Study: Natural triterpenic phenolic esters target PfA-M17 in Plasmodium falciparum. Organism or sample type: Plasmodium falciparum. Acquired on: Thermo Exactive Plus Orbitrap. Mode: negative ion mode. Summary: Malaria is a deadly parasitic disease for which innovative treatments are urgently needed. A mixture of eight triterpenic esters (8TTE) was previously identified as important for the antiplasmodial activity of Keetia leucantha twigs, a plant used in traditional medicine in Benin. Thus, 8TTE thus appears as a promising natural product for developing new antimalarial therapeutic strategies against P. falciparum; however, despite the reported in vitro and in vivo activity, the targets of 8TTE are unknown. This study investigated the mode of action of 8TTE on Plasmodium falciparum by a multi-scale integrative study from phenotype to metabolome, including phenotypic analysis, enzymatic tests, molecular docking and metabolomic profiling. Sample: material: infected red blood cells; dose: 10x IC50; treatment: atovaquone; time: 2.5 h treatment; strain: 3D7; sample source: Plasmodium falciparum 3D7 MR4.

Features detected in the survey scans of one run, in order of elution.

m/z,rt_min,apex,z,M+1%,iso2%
501.335,16.39,5.5e5,1,25,8
306.192,16.40,6.8e5,1,17,-
282.147,16.42,3.3e6,-,-,-
357.312,16.43,3.6e6,1,22,2
287.197,16.43,3.5e6,1,16,-
268.228,16.43,2.7e6,1,18,1
387.286,16.43,9.6e5,1,23,-
515.406,16.43,7.0e5,1,32,5
393.289,16.43,5.9e5,1,23,31
402.249,16.43,4.4e5,1,23,-
359.124,16.44,7.3e5,1,19,-
505.349,16.44,7.2e5,1,27,-
263.153,16.44,4.6e5,1,12,35
420.260,16.44,3.1e6,1,22,3
258.170,16.45,3.0e6,1,13,-
270.243,16.45,1.6e6,1,17,-
401.265,16.46,5.9e5,1,20,-
351.265,16.48,6.2e5,1,21,-
634.320,16.52,2.5e6,1,31,7
296.222,16.52,4.7e5,1,18,-
447.307,16.53,8.3e5,1,23,-
259.166,16.54,1.4e6,1,14,-
295.142,16.54,4.3e5,1,13,32
270.171,16.55,5.3e5,1,14,-
415.317,16.56,4.5e5,1,25,-
355.296,16.57,6.9e5,1,21,-
628.647,16.62,1.6e6,2,67,-
440.312,16.62,5.4e5,1,26,-
459.307,16.63,2.7e6,1,25,4
266.176,16.63,5.5e5,1,15,-
425.265,16.64,4.8e5,1,22,-
496.375,16.64,4.5e5,1,27,-
285.254,16.67,8.9e5,1,16,-
345.275,16.67,5.7e5,1,21,-
314.197,16.68,1.5e6,1,18,-
547.432,16.70,2.8e6,1,31,6
528.437,16.70,7.5e5,1,31,5
302.196,16.70,6.8e5,1,17,-
584.500,16.70,4.4e5,1,40,-
343.259,16.71,2.3e6,1,20,-
272.186,16.71,7.7e5,1,16,-
289.165,16.74,8.5e5,1,16,-
545.416,16.74,7.0e5,1,31,-
432.180,16.81,5.8e5,1,20,-
258.134,16.81,5.5e5,1,14,-
301.256,16.82,4.5e6,-,-,-
332.261,16.84,4.5e5,-,-,-
559.395,16.85,7.4e5,1,28,5
445.698,16.86,2.5e6,2,47,-
892.403,16.86,9.8e5,1,45,13
533.416,16.86,5.0e5,1,29,-
300.244,16.87,4.4e5,1,19,-
601.515,16.90,1.8e6,1,37,8
286.166,16.91,9.4e5,1,17,-
278.176,16.91,7.1e5,1,18,-
401.338,16.91,6.2e5,1,25,-
314.269,16.92,5.1e5,1,20,-
445.364,16.92,4.4e5,1,30,-
459.380,16.93,2.2e6,1,27,-
544.432,16.93,5.8e5,1,33,5
261.134,16.97,1.9e6,1,13,-
529.421,17.02,2.4e6,1,31,5
284.187,17.02,1.9e6,1,17,-
429.369,17.03,3.3e6,1,25,4
387.286,17.03,1.1e6,1,20,3
264.137,17.04,8.3e5,1,14,35
499.411,17.05,3.8e6,1,31,4
316.212,17.05,1.6e6,-,-,-
252.196,17.05,6.7e5,1,16,-
250.181,17.07,4.5e5,1,21,-
513.390,17.08,2.9e6,1,30,5
443.348,17.10,1.2e6,1,24,4
531.400,17.11,6.3e5,1,31,-
397.306,17.14,3.5e6,1,25,3
487.302,17.15,4.7e5,1,26,-
258.134,17.16,2.9e6,1,12,-
332.261,17.16,9.0e5,1,19,-
284.258,17.17,6.9e5,1,21,-
497.395,17.19,8.0e5,1,31,6
483.416,17.20,1.1e6,1,31,5
300.218,17.21,5.4e5,1,17,-
302.160,17.23,6.8e5,1,16,-
258.170,17.24,7.6e5,1,14,6
343.260,17.26,1.4e6,1,19,-
262.165,17.30,4.8e5,1,13,-
420.286,17.32,4.8e5,1,28,-
339.301,17.33,7.5e5,-,-,-
400.325,17.33,6.4e5,-,-,-
427.280,17.33,4.8e5,1,25,-
332.207,17.34,2.8e6,1,17,-
441.296,17.34,1.9e6,1,25,3
368.184,17.34,6.9e5,1,18,33
545.343,17.35,2.9e6,1,30,6
552.437,17.35,1.3e6,1,37,6
425.301,17.35,6.5e5,1,24,-
371.254,17.35,4.5e5,1,24,-
271.239,17.35,4.4e5,1,16,-
399.322,17.36,2.6e6,-,-,-
425.265,17.36,2.0e6,1,20,2
459.307,17.36,1.1e6,1,26,4
